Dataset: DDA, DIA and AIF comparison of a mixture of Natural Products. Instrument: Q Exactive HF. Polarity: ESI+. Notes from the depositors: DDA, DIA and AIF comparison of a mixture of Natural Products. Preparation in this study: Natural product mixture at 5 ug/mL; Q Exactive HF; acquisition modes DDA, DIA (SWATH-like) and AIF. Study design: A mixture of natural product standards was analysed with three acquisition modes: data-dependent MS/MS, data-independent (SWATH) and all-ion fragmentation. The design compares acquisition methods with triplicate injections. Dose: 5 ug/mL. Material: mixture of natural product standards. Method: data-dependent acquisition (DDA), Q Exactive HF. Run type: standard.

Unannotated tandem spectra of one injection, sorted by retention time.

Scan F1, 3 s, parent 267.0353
73.0474	999,
91.0579	864,
229.0015	345,
252.9832	237,
265.0199	231,
267.0350	223,
227.0226	101,
251.0031	65,
225.0426	58,
247.0128	50,
211.0273	48,
248.9890	48,
240.9473	39,
250.9687	33,
61.0111	27,
75.0267	25,
192.9825	24,
114.0735	24,
254.9613	23,
209.0117	22,
253.9548	20

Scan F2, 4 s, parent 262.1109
239.0951	999,
91.0579	519,
73.0474	429,
221.0840	133,
130.1136	32,
230.1940	28

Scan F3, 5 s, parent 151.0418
151.0418	999,
95.0860	719,
81.0703	511,
100.9359	434,
105.0701	398,
91.0577	387,
75.0440	361,
93.0544	356,
73.0474	354,
109.0645	298,
93.0368	275,
90.9216	241,
69.0453	218,
75.0262	206

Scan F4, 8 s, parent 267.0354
73.0474	999,
91.0579	893,
229.0017	363,
252.9833	273,
265.0198	264,
267.0353	218,
227.0219	91,
251.0043	76,
225.0427	72,
248.9875	56,
211.0278	55,
240.9470	43,
250.9686	37,
247.0119	35,
59.0319	27,
114.0736	26,
210.9911	25,
192.9822	25,
251.9762	23,
75.0267	21,
253.0115	21

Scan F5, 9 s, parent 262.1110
239.0952	999,
91.0580	568,
73.0475	512,
221.0852	159,
224.2648	51,
118.1301	36,
142.0068	36,
260.2271	36,
50.0757	34

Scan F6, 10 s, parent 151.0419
151.0420	999,
100.9359	827,
95.0859	699,
73.0473	601,
93.0548	486,
91.0577	417,
75.0441	369,
109.0647	358,
81.0706	330,
123.0802	312,
93.0372	278,
67.0547	264,
97.0483	225

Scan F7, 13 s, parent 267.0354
73.0474	999,
91.0579	899,
229.0017	364,
252.9834	291,
265.0201	234,
267.0351	202,
227.0226	130,
251.0051	73,
225.0424	66,
247.0130	59,
211.0271	58,
240.9481	52,
248.9880	40,
250.9689	34,
75.0274	28,
209.0138	26,
114.0741	24,
192.9829	22,
59.0323	21

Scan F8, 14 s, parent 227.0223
220.2466	999,
69.0709	429,
218.8237	374,
69.0803	329,
135.9972	327

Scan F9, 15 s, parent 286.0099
286.0090	999,
271.9784	894,
269.9768	666,
270.9756	150

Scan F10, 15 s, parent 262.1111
239.0948	999,
73.0475	486,
91.0578	459,
221.0850	117,
87.8898	31,
89.9177	31,
96.9870	30

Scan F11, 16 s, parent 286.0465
271.9792	999,
269.9776	728,
270.9787	234,
61.0262	136

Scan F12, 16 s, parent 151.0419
151.0419	999,
100.9359	763,
123.0801	554,
81.0703	451,
75.0443	441,
95.0858	398,
73.0476	387,
93.0545	384,
91.0579	353,
109.1015	250,
77.0236	249,
75.0269	214

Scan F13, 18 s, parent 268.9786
268.9782	999,
245.8879	46,
259.9347	33

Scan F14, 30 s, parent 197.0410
174.0249	999,
197.0412	789,
192.0353	570,
156.0147	110,
179.0313	39,
57.0706	30,
191.9906	28,
100.0760	27,
95.0860	25,
143.0295	21,
81.0705	21

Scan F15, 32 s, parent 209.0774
186.0613	999,
158.0665	457,
176.0768	277,
204.0724	207,
140.0555	68,
168.0502	60,
203.9532	58,
209.0765	42,
68.0500	27,
179.2183	22

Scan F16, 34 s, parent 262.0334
175.0013	999,
156.9903	591,
133.9750	481,
147.0064	368,
144.9905	367,
117.9799	360,
176.9571	318,
145.9981	313,
116.9722	303,
159.0062	245,
177.0165	233,
128.9959	226,
132.9905	214,
138.9801	194,
193.0116	190,
157.9980	183,
202.9962	180,
187.0120	154,
131.9957	150,
125.9720	149,
134.9825	142,
118.9875	141

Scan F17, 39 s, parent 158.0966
158.0966	999,
116.0056	681,
107.0004	358,
117.0033	171,
86.0042	97,
79.0218	74,
98.0842	58,
72.0815	57,
113.0599	54,
107.9982	53,
125.0106	51,
108.9944	43,
61.0113	43,
62.0192	38,
97.9954	35,
80.0249	29,
95.0092	29,
76.9987	26,
114.9863	21,
98.0965	17,
134.9197	16,
126.0080	14

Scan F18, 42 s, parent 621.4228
74.0971	999,
183.1624	556,
185.1594	151,
147.1864	88,
223.0998	24,
223.1222	22

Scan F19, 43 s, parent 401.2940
74.0971	999,
183.1626	157,
305.0750	130,
218.0437	82,
177.0165	69,
78.0140	69,
229.0112	59,
323.9066	56,
175.0016	50,
220.0224	47,
159.0065	46,
61.0114	42,
193.8826	38,
155.8615	38

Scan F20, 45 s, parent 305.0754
177.0171	999,
159.0064	907,
175.0014	522,
229.0117	473,
218.0432	460,
176.0334	422,
220.0224	391,
305.0750	303,
201.0160	291,
132.9911	272,
156.9908	256,
202.9963	219,
190.9964	214,
219.0267	156,
173.0217	144,
221.0024	133,
244.8859	127,
191.0323	122,
189.9880	118,
262.0331	112,
128.9961	103,
193.0112	99

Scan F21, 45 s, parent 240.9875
84.9603	999,
180.9839	812,
162.9738	363,
180.9617	223,
61.0114	153,
178.9655	120,
198.9943	102,
102.9710	96,
63.0071	60,
218.0450	56,
204.0002	47,
134.9787	31,
120.9810	23

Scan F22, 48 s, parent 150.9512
91.0579	999,
73.0474	614,
61.0113	608,
120.9407	194,
150.9511	153,
72.9378	139,
138.9509	134,
135.9276	123,
90.9481	72,
105.9174	55,
102.9302	54,
109.0151	46,
114.0737	42,
136.0372	34,
71.9299	31,
117.9174	29,
128.0193	27,
87.9070	24,
55.9352	24,
70.9585	24,
62.0191	21,
105.0701	20

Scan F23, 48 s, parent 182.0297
159.0140	999,
130.9821	492,
158.9774	252,
116.9666	221,
144.9975	162,
61.0112	127,
80.9454	108,
156.9974	106,
137.9544	90,
79.0217	80,
175.0087	57,
155.9649	47,
139.9820	45,
90.9484	42,
145.9692	40,
136.0762	38,
157.8558	36,
74.0980	34,
144.9606	32,
98.9550	32,
67.9819	32,
55.0575	29

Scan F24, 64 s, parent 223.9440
62.0192	999,
192.9645	474,
190.9844	288,
55.9350	164,
155.9748	153,
71.9298	152,
174.9534	151,
150.9508	150,
90.9481	118,
118.9248	117,
172.9749	106,
61.0113	100,
72.9379	98,
199.9855	90,
200.9720	87,
158.9772	78,
168.9615	70,
176.9702	68,
219.0159	67,
136.9354	63,
134.9207	56,
80.9899	55

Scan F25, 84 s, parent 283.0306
268.9788	999,
266.9992	179,
89.0602	119,
182.9459	78,
109.0899	67

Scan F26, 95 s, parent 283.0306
268.9788	999,
89.0603	290,
266.9987	103,
224.2548	88,
216.0368	78,
151.8283	77,
182.0591	64

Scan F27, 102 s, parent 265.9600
242.9439	999,
260.9549	280,
265.9601	170,
250.9331	34,
224.9324	31,
218.8327	27,
155.8616	26

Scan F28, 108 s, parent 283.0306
268.9784	999,
89.0603	489,
222.6009	186,
133.0861	153,
148.6219	101,
78.7120	99,
62.1268	88,
116.4124	86,
92.5666	86,
85.4715	85,
88.7100	84

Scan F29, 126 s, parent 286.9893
270.9575	999,
268.9783	822,
272.9373	232,
222.9375	56,
51.0022	50,
56.0010	50

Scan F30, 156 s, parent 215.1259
215.1257	999,
205.0014	304,
90.9481	229,
74.0970	146,
113.9641	122,
186.9905	96,
72.9377	94,
136.9534	86,
55.9350	83,
118.9431	80,
141.9589	78,
159.9699	74,
190.9850	67,
191.9674	61,
74.9533	60,
180.9888	59

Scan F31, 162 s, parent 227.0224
227.0214	999,
90.9771	682,
86.0967	603,
69.0706	223

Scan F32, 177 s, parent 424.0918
195.0505	999,
202.9988	897,
187.9752	789,
424.0910	788,
62.9825	319,
378.1024	209,
143.0077	157,
303.3303	107,
204.0069	70,
313.0636	67,
170.0178	66,
153.0875	61

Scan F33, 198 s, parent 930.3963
340.1131	999,
230.0403	507,
216.7738	260,
212.0303	221,
186.0500	196,
303.3369	92,
155.9265	39,
431.4135	38

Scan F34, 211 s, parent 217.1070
155.0703	999,
111.0444	797,
173.0810	674,
217.1058	581,
83.0498	338,
101.0601	192,
55.0550	178,
193.9474	175,
194.9437	170,
172.0587	130,
127.0754	130,
89.0601	117,
98.0607	107,
129.0544	76,
212.9518	70,
199.0961	66

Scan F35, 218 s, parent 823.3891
355.2017	999,
144.0809	289,
212.1282	162,
303.3439	48,
303.3074	32,
176.8405	23,
224.1270	22

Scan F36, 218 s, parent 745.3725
355.2013	999,
144.0808	295,
212.1281	149,
224.1280	23

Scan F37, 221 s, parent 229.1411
229.1408	999,
223.9432	101,
93.0105	53

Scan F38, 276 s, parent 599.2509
599.2501	999,
466.1775	252,
555.2255	189,
406.1576	96,
303.3271	88,
471.1786	83,
581.2379	81,
234.1285	58,
438.1791	48,
394.1508	36,
229.8328	33,
174.1269	32,
158.1195	32,
261.1394	32

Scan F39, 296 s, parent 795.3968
795.3978	999,
218.0685	163,
437.2459	157,
218.0426	117,
704.3533	91,
736.3815	87,
247.7414	57,
591.0930	56

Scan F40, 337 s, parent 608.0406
354.9899	999,
326.9949	935,
311.0001	790,
330.9901	604,
312.9794	351,
216.8252	166,
299.0001	82,
288.9780	58,
358.9851	51,
286.9998	49,
340.9729	46,
234.9701	45,
327.0389	45,
252.9787	39,
354.0026	36,
303.3147	31,
352.0288	31,
368.0213	30,
303.3475	29,
89.0605	28,
268.9886	25,
300.9813	24

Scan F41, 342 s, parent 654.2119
329.0110	999,
301.0159	948,
346.0374	834,
302.0241	363,
344.0210	241,
248.0951	226,
426.0663	131,
303.0311	124,
222.1147	92,
220.0997	71,
218.1809	66,
221.1080	51,
259.9901	45,
300.0209	43,
328.0168	37,
287.0000	37,
219.0915	36,
271.9884	35,
303.3230	31,
299.0184	28,
327.0088	26,
392.7118	24

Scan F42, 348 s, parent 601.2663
198.0548	999,
212.0701	851,
287.0818	541,
347.1038	360,
408.1738	250,
315.0760	196,
480.1759	142,
569.2363	94,
468.1882	88,
365.1134	73,
402.1472	70,
440.1595	67,
320.3067	61,
249.1379	57,
160.9821	56

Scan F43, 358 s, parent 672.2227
329.0109	999,
301.0153	635,
346.0367	608,
302.0237	259,
248.0957	181,
344.0222	164,
426.0634	153,
303.0314	124,
222.1142	87,
220.0999	69,
286.9988	53,
237.9690	48,
300.0231	47,
347.0209	41,
106.0622	40,
162.1561	40,
658.3205	39,
125.1686	37,
241.1988	36

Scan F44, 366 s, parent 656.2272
303.0315	999,
348.0529	657,
385.0369	394,
207.0682	379,
305.0106	363,
291.1702	260,
287.9825	180,
357.0421	145,
301.0137	129,
428.0791	116,
277.0157	115,
222.1152	114,
181.1335	100,
206.0603	92,
259.9894	89,
221.1074	71,
209.1284	70,
70.0658	49,
224.0944	49,
83.0496	48,
341.0473	46,
207.0919	45

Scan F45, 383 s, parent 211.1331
123.0807	999,
211.1317	769,
153.0910	712,
125.0962	198,
111.0443	182,
71.0498	161,
151.1117	156,
70.0656	112,
86.0970	103,
95.0858	89,
69.0705	86,
165.1278	84,
193.1228	84,
193.1580	75,
127.0752	72,
107.0856	71,
113.0602	54,
81.0700	52,
79.9190	47,
160.8374	46,
123.1162	46,
75.0340	44

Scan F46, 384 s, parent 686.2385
329.0112	999,
301.0157	834,
346.0373	630,
426.0638	416,
302.0242	342,
248.0941	219,
344.0188	180,
303.0312	127,
378.0620	123,
222.1156	100,
220.1006	81,
300.0109	78,
313.9867	75,
398.0672	65,
314.9946	59,
328.0139	54,
259.9886	52,
291.1734	51,
221.1056	47,
286.9987	44,
361.0373	41,
271.9898	40

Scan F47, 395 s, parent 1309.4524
291.1704	999,
301.0353	838,
383.0388	820,
385.0370	753,
303.0315	676,
636.2168	437,
638.2143	399,
181.1331	327,
426.0814	264,
303.3145	246,
355.0450	236,
209.1288	227,
357.0429	200,
207.0681	182,
428.0789	152,
299.0170	130,
346.0558	122,
348.0508	117,
721.2391	97,
339.0495	95,
221.1079	76,
302.0398	74

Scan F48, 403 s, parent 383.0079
359.9926	999,
355.9611	381,
341.9822	301,
313.9871	122,
323.9737	43,
383.0102	39,
50.9990	22

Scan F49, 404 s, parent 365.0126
350.9977	999,
365.0135	577,
359.9945	385,
216.8721	244,
341.9870	168,
355.9596	146,
216.8460	124,
313.9893	107,
211.0142	55,
359.9501	54,
242.7818	52,
166.1947	52,
168.8245	46

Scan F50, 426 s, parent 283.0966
283.0963	999,
268.9771	121,
89.0599	112,
231.8943	63,
238.2029	59,
129.9279	55,
221.2258	53

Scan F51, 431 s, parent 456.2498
74.0971	999,
57.0708	130,
303.3262	105,
186.0473	41

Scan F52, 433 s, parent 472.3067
74.0971	999,
219.1067	190,
57.0707	123,
298.7701	81,
436.0964	70,
81.0650	60,
50.9257	57

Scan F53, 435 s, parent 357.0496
91.0579	999,
73.0474	638,
342.9966	189,
186.0912	186,
324.9868	93,
114.0735	56,
144.0805	44,
90.9775	23,
55.0413	21,
76.0069	21

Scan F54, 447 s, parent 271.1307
271.1299	999,
148.9619	22

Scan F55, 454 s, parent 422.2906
74.0971	999,
57.0707	127,
303.3280	86,
281.0509	64,
60.9530	52

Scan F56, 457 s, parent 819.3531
100.0761	999,
316.0869	976,
315.0792	624,
336.1004	378,
428.1637	342,
344.0808	103,
445.1629	97,
345.0891	89,
333.0881	83,
314.0703	78,
401.1134	72,
176.0154	56,
427.1380	48,
216.0101	47,
258.0446	47,
286.0758	46,
397.1406	44,
218.0262	43,
296.0664	42,
616.0847	39,
799.1638	38,
317.0937	38

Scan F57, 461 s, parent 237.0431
223.0322	999,
213.9230	549,
214.0267	470,
183.9125	284,
55.9350	278,
201.9229	263,
205.0217	133,
203.9376	102,
56.9655	89,
74.9313	77,
196.0168	60,
231.9346	57,
88.0534	48,
189.1005	45,
143.0829	43,
135.1177	42,
153.9988	40,
90.9659	39,
78.0896	38,
164.9231	37,
160.0107	36

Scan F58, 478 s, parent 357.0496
91.0579	999,
73.0474	667,
342.9975	230,
324.9872	96,
217.1910	82,
114.0734	70,
95.0492	36,
217.2167	30,
285.0095	24,
75.0270	23,
341.0178	21,
323.0024	20

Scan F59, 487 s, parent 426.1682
74.0970	999,
255.0414	536,
353.0787	178,
218.1132	109,
218.0882	89,
57.0706	78,
335.0670	70,
303.3195	57,
255.0103	46,
360.7542	42,
209.7526	40,
94.8967	38,
135.8795	37,
130.0851	36

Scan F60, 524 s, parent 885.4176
74.0971	999,
105.0339	262,
122.0605	212,
286.1064	125

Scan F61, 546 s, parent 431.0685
91.0579	999,
344.9771	890,
73.0475	658,
90.9771	221,
114.0736	125,
158.9632	72,
174.0776	51,
262.8385	49

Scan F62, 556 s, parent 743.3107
743.3157	999,
646.2607	106,
407.1683	93,
303.3192	45,
476.1908	44,
503.5779	42,
335.3919	40,
600.2565	40,
377.1458	40,
450.4838	37,
123.8293	34,
78.9614	33

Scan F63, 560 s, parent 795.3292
727.3425	999,
584.2852	177,
391.1956	162,
630.2889	141,
474.2005	111,
294.1430	97,
460.2172	74,
749.3275	64,
413.1770	57,
541.2413	57,
160.0346	47,
363.1616	42,
513.2463	39,
205.0953	33,
377.1475	32,
482.2003	32,
317.1592	30,
248.1373	30,
487.2340	24,
699.3525	22
